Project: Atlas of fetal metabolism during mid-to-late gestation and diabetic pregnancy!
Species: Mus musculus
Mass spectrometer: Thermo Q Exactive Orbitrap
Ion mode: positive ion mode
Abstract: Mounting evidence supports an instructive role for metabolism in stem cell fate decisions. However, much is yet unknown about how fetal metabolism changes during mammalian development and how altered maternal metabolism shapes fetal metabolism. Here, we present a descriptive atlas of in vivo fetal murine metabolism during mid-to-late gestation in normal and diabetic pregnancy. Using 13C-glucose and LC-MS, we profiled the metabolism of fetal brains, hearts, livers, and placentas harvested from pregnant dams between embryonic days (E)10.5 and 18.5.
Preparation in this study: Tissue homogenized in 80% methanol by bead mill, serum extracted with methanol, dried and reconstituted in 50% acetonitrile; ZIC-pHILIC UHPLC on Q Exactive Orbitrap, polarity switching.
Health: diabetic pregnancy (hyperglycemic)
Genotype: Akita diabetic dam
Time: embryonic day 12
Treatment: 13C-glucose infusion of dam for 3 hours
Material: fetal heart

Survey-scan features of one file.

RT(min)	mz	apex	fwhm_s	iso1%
4.70	334.0924	2.0e4	26	-
4.70	318.1305	1.8e4	23	-
4.70	146.1650	1.6e4	52	-
4.70	232.1177	1.4e4	26	-
4.70	132.2228	1.4e4	29	-
4.70	178.0353	1.3e4	52	-
4.75	119.0834	1.4e5	13	-
4.75	118.0800	1.0e5	35	-
4.75	150.0369	7.0e4	32	-
4.75	118.0762	6.9e4	32	-
4.75	236.0725	5.6e4	153	-
4.75	392.1474	4.5e4	42	-
4.75	167.0914	4.5e4	16	-
4.75	248.1124	1.7e4	26	-
4.75	282.1449	1.4e4	20	-
4.80	189.0867	1.7e5	32	10
4.80	118.1204	1.3e5	13	-
4.80	186.1598	1.2e5	23	-
4.80	150.0791	9.4e4	25	-
4.80	118.1042	9.4e4	20	-
4.80	280.1384	8.3e4	42	-
4.80	150.0517	7.8e4	22	-
4.80	209.0684	7.7e4	75	-
4.80	118.0933	6.1e4	29	-
4.80	259.1031	5.0e4	32	-
4.80	202.1184	3.3e4	29	-
4.80	204.0851	2.9e4	78	-
4.80	150.0831	2.7e4	19	-
4.80	204.1048	2.6e4	36	-
4.80	150.0450	2.0e4	16	-
4.80	674.2117	1.9e4	29	-
4.80	159.0762	1.7e4	77	-
4.80	95.0608	1.4e4	49	-
4.86	104.0531	1.5e5	25	-
4.86	291.0692	8.1e4	19	-
4.86	765.2262	8.1e4	19	43
4.86	151.0577	7.1e4	25	-
4.86	140.0340	5.6e4	41	-
4.86	141.0293	4.0e4	35	-
4.86	102.0553	3.7e4	76	-
4.86	388.1891	3.4e4	22	-
4.86	151.0552	3.3e4	29	-
4.86	127.0613	3.1e4	35	-
4.86	191.1024	3.0e4	29	-
4.86	194.0221	2.4e4	16	-
4.86	166.0973	2.3e4	103	-
4.86	176.1392	2.1e4	19	-
4.86	414.1293	1.6e4	29	-
4.86	151.1115	1.5e4	51	-
4.86	173.0806	1.5e4	26	-
4.86	719.2373	1.4e4	16	-
4.86	288.1909	1.3e4	19	-
4.91	227.0786	1.5e5	16	-
4.91	118.1211	1.4e5	26	-
4.91	118.0685	1.2e5	19	-
4.91	118.0532	1.2e5	16	-
4.91	118.0920	1.1e5	29	-
4.91	212.1265	8.6e4	35	-
4.91	150.0774	8.5e4	13	-
4.91	243.0526	6.2e4	13	-
4.91	201.1959	4.5e4	25	-
4.91	307.0431	3.2e4	16	-
4.91	106.0501	3.1e4	26	-
4.91	150.0712	2.8e4	19	-
4.91	252.0482	2.8e4	113	-
4.91	897.4456	1.8e4	36	-
4.91	405.1978	1.5e4	29	-
4.96	118.0953	1.2e5	25	-
4.96	119.0162	8.5e4	22	-
4.96	127.0728	5.2e4	26	-
4.96	235.1647	3.9e4	22	-
4.96	150.0085	3.4e4	35	-
4.96	118.1889	3.3e4	25	-
4.96	150.0331	3.3e4	22	-
4.96	227.0634	2.6e4	13	-
4.96	227.1135	2.3e4	41	-
4.96	184.0602	2.1e4	80	-
4.96	262.1283	2.1e4	35	-
4.96	551.1828	2.0e4	16	-
4.96	664.3203	1.7e4	25	-
4.96	248.1624	1.6e4	22	-
5.02	269.0874	1.5e5	32	-
5.02	213.1229	1.2e5	77	18
5.02	400.2434	1.2e5	700	-
5.02	154.0721	9.0e4	41	-
5.02	136.0425	7.3e4	25	-
5.02	456.1030	6.1e4	16	-
5.02	409.1859	6.1e4	13	-
5.02	230.1493	4.2e4	25	-
5.02	132.0805	4.1e4	35	-
5.02	155.0448	3.7e4	41	-
5.02	173.1283	3.7e4	58	-
5.02	205.0863	3.6e4	54	-
5.02	118.0653	3.6e4	35	-
5.02	473.1773	3.2e4	16	-
5.02	657.2012	3.1e4	83	43
5.02	118.1059	3.0e4	26	-
5.02	323.1377	2.7e4	26	-
5.02	119.0929	2.7e4	38	-
5.02	365.2061	2.5e4	198	-
